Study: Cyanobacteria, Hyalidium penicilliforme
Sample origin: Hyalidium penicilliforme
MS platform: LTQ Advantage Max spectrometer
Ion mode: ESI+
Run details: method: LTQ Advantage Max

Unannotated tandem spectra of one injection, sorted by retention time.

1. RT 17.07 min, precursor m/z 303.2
> 182.0(100)
> 166.9(29)
> 285.1(26)
> 267.2(11)
> 257.1(9)
> 243.1(8)
> 187.0(8)
> 181.1(7)
> 215.1(7)
> 200.9(7)
> 138.8(7)
> 175.0(7)
> 135.0(6)
> 149.0(5)
> 183.0(5)
> 110.9(5)
> 169.1(5)
> 173.0(5)
> 229.2(4)
> 189.1(4)
> 159.0(4)
> 161.0(4)
> 203.1(4)
> 120.8(4)
> 225.0(3)
> 247.1(3)
> 132.9(3)
> 92.9(3)

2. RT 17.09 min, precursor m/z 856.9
> 727.9(100)
> 728.9(15)
> 667.9(12)
> 600.0(4)

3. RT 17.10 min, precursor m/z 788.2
> 755.4(100)
> 561.2(55)
> 559.9(39)
> 720.4(21)
> 770.2(20)
> 504.2(18)
> 420.3(17)
> 671.4(16)
> 728.2(15)
> 676.1(14)
> 706.2(14)
> 443.0(14)
> 744.3(12)
> 645.3(12)
> 756.5(12)
> 681.7(11)
> 562.5(11)
> 726.4(11)
> 480.9(11)
> 667.4(10)
> 406.9(10)
> 506.4(10)
> 390.4(10)
> 396.0(10)
> 751.3(9)
> 737.3(9)
> 244.1(9)
> 727.3(9)

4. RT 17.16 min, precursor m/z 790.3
> 720.4(100)
> 772.1(84)
> 676.3(68)
> 773.3(46)
> 731.3(41)
> 758.1(38)
> 453.6(36)
> 717.3(31)
> 721.3(31)
> 521.7(29)
> 400.9(28)
> 406.4(27)
> 453.0(26)
> 753.0(26)
> 494.2(25)
> 249.3(22)
> 669.4(22)
> 712.4(21)
> 538.1(21)
> 523.3(20)
> 319.4(19)
> 578.6(19)
> 468.2(19)
> 730.0(19)
> 747.6(19)
> 768.1(17)
> 648.2(16)
> 438.5(16)

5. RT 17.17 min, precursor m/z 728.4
> 668.0(100)
> 667.4(61)
> 710.4(23)
> 599.9(18)
> 709.2(17)
> 669.1(11)
> 651.6(11)
> 711.6(10)
> 492.4(9)
> 608.0(8)
> 575.3(7)
> 687.8(7)
> 540.2(7)
> 581.4(6)
> 539.6(6)
> 606.9(5)
> 491.5(5)
> 631.6(5)
> 381.5(4)
> 543.3(4)
> 684.3(3)
> 658.0(3)
> 427.3(3)
> 683.0(3)

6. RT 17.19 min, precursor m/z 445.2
> 297.7(100)
> 436.2(90)
> 445.3(66)
> 427.2(61)
> 318.1(41)
> 417.3(33)
> 428.4(32)
> 431.3(24)
> 277.2(22)
> 332.1(22)
> 329.2(16)
> 380.5(15)
> 387.4(12)
> 238.4(12)
> 413.3(10)
> 240.9(9)
> 363.2(9)
> 183.2(9)
> 366.2(9)
> 365.1(8)
> 385.2(8)
> 348.7(8)
> 386.2(8)
> 363.9(8)
> 426.3(8)
> 429.0(8)
> 374.5(7)
> 149.1(7)

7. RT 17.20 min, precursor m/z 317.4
> 299.1(100)
> 237.0(60)
> 271.3(39)
> 177.1(32)
> 229.2(32)
> 174.9(30)
> 172.9(29)
> 260.6(25)
> 231.0(24)
> 263.3(23)
> 276.6(22)
> 135.0(22)
> 179.1(21)
> 131.0(18)
> 195.3(18)
> 235.3(17)
> 256.9(12)
> 317.3(12)
> 171.0(12)
> 272.8(12)
> 205.0(11)
> 315.3(11)
> 245.3(10)
> 187.1(10)
> 239.0(10)
> 274.6(9)
> 281.5(8)
> 237.9(8)

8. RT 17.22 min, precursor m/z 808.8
> 726.9(100)
> 727.9(34)
> 666.9(12)
> 729.0(7)
> 750.1(6)
> 599.0(5)
> 750.9(4)
> 668.0(4)
> 607.0(4)

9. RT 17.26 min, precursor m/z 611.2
> 567.3(100)
> 549.2(59)
> 539.5(57)
> 593.1(35)
> 565.3(24)
> 538.2(19)
> 537.2(16)
> 485.1(13)
> 566.5(12)
> 521.4(10)
> 523.2(9)
> 466.9(7)
> 551.4(6)
> 484.2(4)
> 505.4(4)
> 334.6(3)

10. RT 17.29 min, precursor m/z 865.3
> 691.3(100)
> 437.1(93)
> 705.3(80)
> 451.1(68)
> 531.3(10)
> 706.3(9)
> 692.2(6)
> 673.4(4)
> 821.3(4)

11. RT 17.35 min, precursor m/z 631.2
> 532.0(100)
> 533.1(19)
> 488.1(13)

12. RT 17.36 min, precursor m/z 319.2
> 301.1(100)
> 205.0(53)
> 283.1(22)
> 203.0(22)
> 273.2(21)
> 185.1(20)
> 187.1(15)
> 221.0(7)
> 265.2(6)
> 239.1(5)
> 189.0(5)
> 150.9(4)
> 261.1(4)
> 255.0(4)
> 169.1(3)
> 146.9(3)

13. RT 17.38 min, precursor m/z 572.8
> 554.4(100)
> 529.1(63)
> 546.2(56)
> 543.2(44)
> 555.2(43)
> 545.1(42)
> 564.2(38)
> 286.5(36)
> 544.2(34)
> 473.6(30)
> 513.5(30)
> 514.3(30)
> 374.1(29)
> 413.2(29)
> 493.3(26)
> 563.3(26)
> 511.1(24)
> 558.2(23)
> 472.1(22)
> 415.4(21)
> 546.9(20)
> 461.2(18)
> 447.7(18)
> 474.2(18)
> 569.7(18)
> 191.2(13)
> 221.4(13)
> 453.5(12)

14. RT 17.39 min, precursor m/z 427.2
> 330.0(100)
> 367.0(42)
> 324.3(36)
> 142.8(25)
> 399.0(22)
> 366.2(13)
> 347.3(10)
> 299.9(8)
> 312.1(7)
> 299.1(6)
> 155.0(5)
> 232.0(4)
> 283.1(4)
> 427.1(3)
> 409.4(3)

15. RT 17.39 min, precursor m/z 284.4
> 87.8(100)
> 267.1(40)
> 101.8(35)
> 184.9(16)
> 222.9(15)
> 225.1(15)
> 229.2(14)
> 173.0(14)
> 202.2(13)
> 115.8(13)
> 160.0(13)
> 241.9(12)
> 256.1(12)
> 242.9(11)
> 187.0(9)
> 240.7(9)
> 202.8(9)
> 266.1(8)
> 281.5(8)
> 85.0(8)
> 257.2(7)
> 123.1(6)
> 239.2(6)
> 151.0(6)
> 236.8(6)
> 201.4(6)
> 275.2(6)
> 145.7(5)

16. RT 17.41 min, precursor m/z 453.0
> 435.2(100)
> 453.1(81)
> 221.2(48)
> 366.2(43)
> 319.2(32)
> 420.3(27)
> 434.1(26)
> 408.6(25)
> 421.6(23)
> 438.4(22)
> 307.3(22)
> 443.3(18)
> 343.0(17)
> 348.3(16)
> 396.2(15)
> 371.8(13)
> 407.4(13)
> 424.4(13)
> 436.6(13)
> 381.2(13)
> 437.6(11)
> 439.3(11)
> 328.4(10)
> 281.2(10)
> 218.1(10)
> 417.2(9)
> 280.3(9)
> 330.4(9)

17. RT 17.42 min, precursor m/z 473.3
> 339.0(100)
> 157.0(36)
> 340.2(11)
> 473.1(8)
> 455.3(5)

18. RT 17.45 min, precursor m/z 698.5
> 680.3(100)
> 666.2(49)
> 648.3(30)
> 662.4(7)

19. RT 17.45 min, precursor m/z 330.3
> 230.1(100)
> 312.1(53)
> 313.1(22)
> 248.1(11)
> 167.0(6)

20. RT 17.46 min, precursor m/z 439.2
> 221.0(100)
> 305.1(38)
> 319.1(34)
> 421.1(30)
> 389.9(7)
> 179.0(7)
> 193.1(4)
> 407.1(4)
> 207.0(4)
> 212.9(3)

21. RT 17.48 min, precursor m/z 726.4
> 708.2(100)
> 666.3(96)
> 648.2(58)
> 707.6(19)
> 599.2(5)
> 690.4(5)
> 665.7(5)
> 630.2(3)
> 484.1(3)

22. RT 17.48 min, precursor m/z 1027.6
> 1010.4(100)
> 724.3(94)
> 621.4(70)
> 603.2(57)
> 898.4(40)
> 694.4(39)
> 994.5(36)
> 1009.3(33)
> 1005.8(32)
> 957.0(25)
> 894.4(24)
> 915.4(24)
> 980.8(23)
> 567.1(23)
> 522.3(21)
> 828.6(21)
> 472.5(21)
> 925.5(19)
> 959.0(19)
> 600.2(18)
> 582.3(17)
> 403.2(16)
> 937.4(16)
> 421.2(16)
> 575.4(15)
> 899.7(14)
> 916.1(14)
> 546.0(14)

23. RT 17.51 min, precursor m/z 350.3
> 221.0(100)
> 159.0(99)
> 192.9(69)
> 187.0(68)
> 144.9(25)
> 219.0(23)
> 151.0(20)
> 253.0(16)
> 169.1(16)
> 318.2(15)
> 153.0(14)
> 203.1(12)
> 179.0(11)
> 116.9(11)
> 119.0(9)
> 131.0(7)
> 132.9(7)
> 104.8(7)
> 161.0(6)
> 177.0(6)
> 147.1(6)
> 136.9(6)
> 143.0(5)
> 141.0(4)
> 121.0(4)

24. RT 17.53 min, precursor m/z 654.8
> 636.3(100)
> 637.2(78)
> 623.4(37)
> 597.1(28)
> 555.8(25)
> 556.5(24)
> 595.3(22)
> 577.4(21)
> 562.8(20)
> 609.5(20)
> 645.7(18)
> 602.4(18)
> 645.0(17)
> 576.5(17)
> 594.3(15)
> 608.1(14)
> 511.4(14)
> 537.1(13)
> 383.3(11)
> 637.9(11)
> 523.9(11)
> 593.3(11)
> 365.0(10)
> 610.3(9)
> 503.2(9)
> 438.3(8)
> 322.0(8)
> 617.4(8)

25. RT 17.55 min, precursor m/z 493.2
> 393.1(100)
> 359.1(49)
> 475.3(40)
> 373.2(35)
> 259.1(11)
> 333.3(9)
> 341.0(7)
> 267.0(6)
> 459.8(6)
> 461.2(6)
> 474.4(5)
> 395.1(5)
> 394.2(4)
> 377.0(4)
> 479.6(3)
> 277.1(3)
> 478.8(3)
> 493.2(3)

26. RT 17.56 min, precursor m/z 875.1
> 855.9(100)
> 857.0(75)
> 838.7(45)
> 547.9(43)
> 777.6(42)
> 806.9(41)
> 842.6(40)
> 843.4(39)
> 775.1(36)
> 585.2(34)
> 857.8(33)
> 830.4(32)
> 538.5(29)
> 554.5(29)
> 633.8(27)
> 613.2(27)
> 675.1(26)
> 759.7(25)
> 741.2(24)
> 684.4(22)
> 563.4(22)
> 649.7(21)
> 653.0(20)
> 749.9(20)
> 415.1(20)
> 612.1(19)
> 541.8(18)
> 757.1(18)

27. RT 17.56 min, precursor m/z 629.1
> 500.1(100)
> 425.9(80)
> 539.2(76)
> 610.3(62)
> 611.4(44)
> 597.5(31)
> 619.7(28)
> 612.8(20)
> 501.0(20)
> 593.3(18)
> 620.7(16)
> 555.3(16)
> 494.5(16)
> 347.2(14)
> 578.1(14)
> 370.4(12)
> 458.1(12)
> 568.4(12)
> 368.7(12)
> 350.5(10)
> 569.3(10)
> 582.5(9)
> 432.0(8)
> 485.8(8)
> 617.5(8)
> 440.1(8)
> 273.9(8)
> 288.8(8)

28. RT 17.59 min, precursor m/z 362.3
> 330.2(100)
> 249.1(21)
> 278.1(17)
> 171.0(13)
> 140.8(12)
> 130.9(10)
> 144.9(10)
> 141.9(9)
> 139.0(8)
> 213.0(7)
> 329.6(7)
> 139.9(7)
> 248.1(6)
> 132.9(6)
> 157.0(6)
> 185.0(6)
> 167.0(5)
> 153.0(5)
> 173.1(5)
> 159.1(5)
> 128.9(5)
> 153.9(5)
> 180.0(5)
> 214.1(4)
> 116.9(4)
> 147.1(4)
> 181.0(4)
> 262.2(4)

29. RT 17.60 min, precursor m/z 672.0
> 653.2(100)
> 654.2(25)
> 639.7(21)
> 593.3(12)
> 627.2(10)
> 545.3(10)
> 611.7(9)
> 581.9(6)
> 377.2(6)
> 612.7(6)
> 635.5(5)
> 550.8(5)
> 609.5(4)
> 607.9(4)
> 640.5(4)
> 600.5(4)
> 614.2(4)
> 662.7(4)
> 602.9(3)
> 578.2(3)
> 401.3(3)
> 597.7(3)

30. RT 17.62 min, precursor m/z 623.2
> 497.0(100)
> 479.0(31)
> 451.1(16)
> 577.1(5)
> 604.9(5)

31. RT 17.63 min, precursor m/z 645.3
> 546.0(100)
> 547.0(26)
> 502.1(18)
> 599.1(6)
> 503.2(5)

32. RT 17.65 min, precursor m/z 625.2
> 498.1(100)
> 499.0(49)
> 497.1(33)
> 480.0(32)
> 452.1(16)
> 481.0(11)
> 478.9(10)
> 578.0(10)
> 453.0(9)
> 605.9(8)
> 451.1(7)
> 607.0(5)
> 579.1(5)
> 311.1(4)

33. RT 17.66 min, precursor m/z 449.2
> 369.4(100)
> 449.2(22)
> 431.2(14)
> 343.2(10)
> 386.8(9)
> 435.5(9)
> 417.3(7)
> 386.1(7)
> 434.4(7)
> 333.0(5)
> 433.0(5)
> 360.8(4)
> 350.4(4)
> 384.7(4)
> 201.0(3)
> 346.4(3)
> 222.1(3)

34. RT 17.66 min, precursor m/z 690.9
> 611.0(100)
> 551.0(19)
> 646.4(13)
> 427.0(8)
> 483.1(7)
> 563.0(6)
> 423.1(5)
> 647.4(5)

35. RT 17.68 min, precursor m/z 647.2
> 547.1(100)
> 548.1(58)
> 546.2(29)
> 503.2(16)
> 504.2(10)
> 600.2(8)
> 502.3(7)
> 601.2(3)

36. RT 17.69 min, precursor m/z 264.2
> 205.1(100)
> 99.8(97)
> 108.9(44)
> 165.0(36)
> 148.9(34)
> 182.0(34)
> 123.0(25)
> 134.9(17)
> 94.9(16)
> 82.7(11)
> 190.9(7)
> 222.2(6)
> 208.1(4)
> 168.0(3)
> 154.0(3)
> 120.9(3)
> 163.0(3)
> 107.0(3)

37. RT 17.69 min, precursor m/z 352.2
> 223.1(100)
> 159.0(95)
> 195.0(74)
> 187.0(59)
> 320.1(30)
> 194.2(25)
> 160.0(24)
> 222.0(21)
> 255.0(21)
> 219.0(21)
> 144.9(20)
> 221.1(20)
> 153.0(18)
> 161.0(17)
> 188.1(13)
> 193.1(13)
> 205.0(12)
> 119.0(12)
> 211.9(12)
> 132.9(11)
> 130.8(10)
> 146.9(10)
> 155.0(10)
> 116.8(10)
> 189.0(9)
> 168.9(9)
> 104.9(9)
> 181.1(8)

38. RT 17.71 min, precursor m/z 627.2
> 500.0(100)
> 498.9(44)
> 501.0(31)
> 481.9(29)
> 454.1(16)
> 480.9(11)
> 607.9(11)
> 580.1(9)
> 482.9(8)
> 453.1(7)
> 455.0(5)
> 581.1(4)

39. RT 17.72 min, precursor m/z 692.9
> 610.9(100)
> 612.0(29)
> 551.0(16)
> 426.9(7)
> 483.0(6)
> 613.0(4)
> 423.2(4)
> 552.0(3)

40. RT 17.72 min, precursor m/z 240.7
> 171.0(100)
> 223.0(86)
> 224.3(66)
> 162.2(61)
> 198.2(53)
> 159.5(35)
> 166.2(35)
> 199.1(34)
> 207.8(32)
> 185.0(31)
> 213.2(29)
> 180.7(29)
> 225.3(28)
> 226.3(25)
> 212.1(24)
> 119.0(23)
> 214.9(20)
> 157.0(19)
> 167.9(15)
> 99.9(15)
> 169.1(13)
> 128.2(12)
> 195.8(12)
> 185.8(11)
> 109.0(11)
> 204.9(10)
> 145.0(9)
> 96.8(8)

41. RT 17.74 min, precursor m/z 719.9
> 701.4(100)
> 692.3(39)
> 599.2(22)
> 581.1(22)
> 683.1(8)
> 700.8(7)
> 683.9(5)
> 563.2(5)
> 600.4(4)

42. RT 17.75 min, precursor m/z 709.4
> 691.1(100)
> 682.1(42)
> 673.1(10)
> 599.2(7)
> 581.2(6)
> 403.2(4)

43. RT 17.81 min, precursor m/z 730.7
> 712.4(100)
> 703.4(41)
> 694.5(18)
> 581.3(8)
> 713.3(5)
> 721.2(4)
> 563.3(4)
> 599.2(4)
> 704.3(4)
> 382.0(3)

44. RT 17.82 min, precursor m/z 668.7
> 650.2(100)
> 609.0(89)
> 623.0(60)
> 541.4(49)
> 540.7(29)
> 651.4(25)
> 481.3(20)
> 499.2(12)
> 622.3(11)
> 620.6(11)
> 546.3(10)
> 421.0(10)
> 297.3(9)
> 624.2(9)
> 636.9(8)
> 635.9(8)
> 548.5(8)
> 489.3(8)
> 422.2(7)
> 625.4(7)
> 632.4(7)
> 340.4(6)
> 443.1(6)
> 223.1(5)
> 345.1(5)
> 354.2(5)
> 282.7(5)
> 248.0(5)

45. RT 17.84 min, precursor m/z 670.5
> 652.1(100)
> 610.1(74)
> 542.1(71)
> 653.3(45)
> 638.4(22)
> 422.1(19)
> 489.5(17)
> 639.2(17)
> 509.4(16)
> 650.9(16)
> 482.0(15)
> 610.9(15)
> 396.9(13)
> 516.4(13)
> 500.4(12)
> 518.6(12)
> 534.3(10)
> 591.0(10)
> 643.5(9)
> 625.1(9)
> 621.1(8)
> 455.7(8)
> 531.9(7)
> 439.6(7)
> 507.4(7)
> 543.1(7)
> 622.3(7)
> 627.4(7)

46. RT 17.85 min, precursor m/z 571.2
> 543.1(100)
> 553.1(34)
> 563.3(6)
> 545.3(5)
> 562.0(4)

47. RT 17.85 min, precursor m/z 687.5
> 560.9(100)
> 669.4(73)
> 609.7(52)
> 527.0(33)
> 588.0(25)
> 562.0(25)
> 668.6(21)
> 589.0(15)
> 608.7(13)
> 515.1(11)
> 549.7(10)
> 628.8(9)
> 528.0(8)
> 651.1(7)
> 629.4(6)
> 559.3(5)
> 510.4(5)
> 490.0(5)
> 509.3(5)
> 549.0(5)
> 642.4(5)
> 461.8(5)
> 596.4(5)
> 501.3(5)
> 650.1(5)
> 543.0(4)
> 641.2(4)
> 667.1(3)

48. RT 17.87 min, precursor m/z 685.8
> 559.0(100)
> 608.7(64)
> 667.2(64)
> 668.4(57)
> 586.0(31)
> 560.1(25)
> 525.0(22)
> 595.1(20)
> 613.3(19)
> 500.2(19)
> 509.3(18)
> 526.1(17)
> 488.8(13)
> 596.3(12)
> 650.7(11)
> 548.7(10)
> 639.2(7)
> 587.0(7)
> 649.3(6)
> 512.9(6)
> 531.0(5)
> 501.3(5)
> 653.2(5)
> 654.1(5)
> 614.4(5)
> 634.8(5)
> 605.1(5)
> 608.0(5)

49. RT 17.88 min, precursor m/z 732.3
> 713.4(100)
> 714.2(40)
> 704.7(35)
> 722.3(28)
> 695.4(16)
> 705.4(14)
> 704.0(11)
> 696.4(9)
> 582.9(7)
> 697.6(6)
> 599.2(6)
> 384.3(6)
> 382.6(6)
> 581.2(4)
> 601.4(4)
> 692.7(4)
> 715.5(4)
> 672.0(4)
> 585.2(4)
> 699.5(3)
> 700.6(3)
> 634.3(3)
> 633.5(3)

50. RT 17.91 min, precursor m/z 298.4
> 163.0(100)
> 180.0(78)
> 262.1(71)
> 99.8(44)
> 280.2(14)
> 215.9(9)

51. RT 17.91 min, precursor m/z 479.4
> 461.1(100)
> 379.1(26)
> 341.1(11)
> 359.2(8)
> 380.2(5)
> 327.0(4)
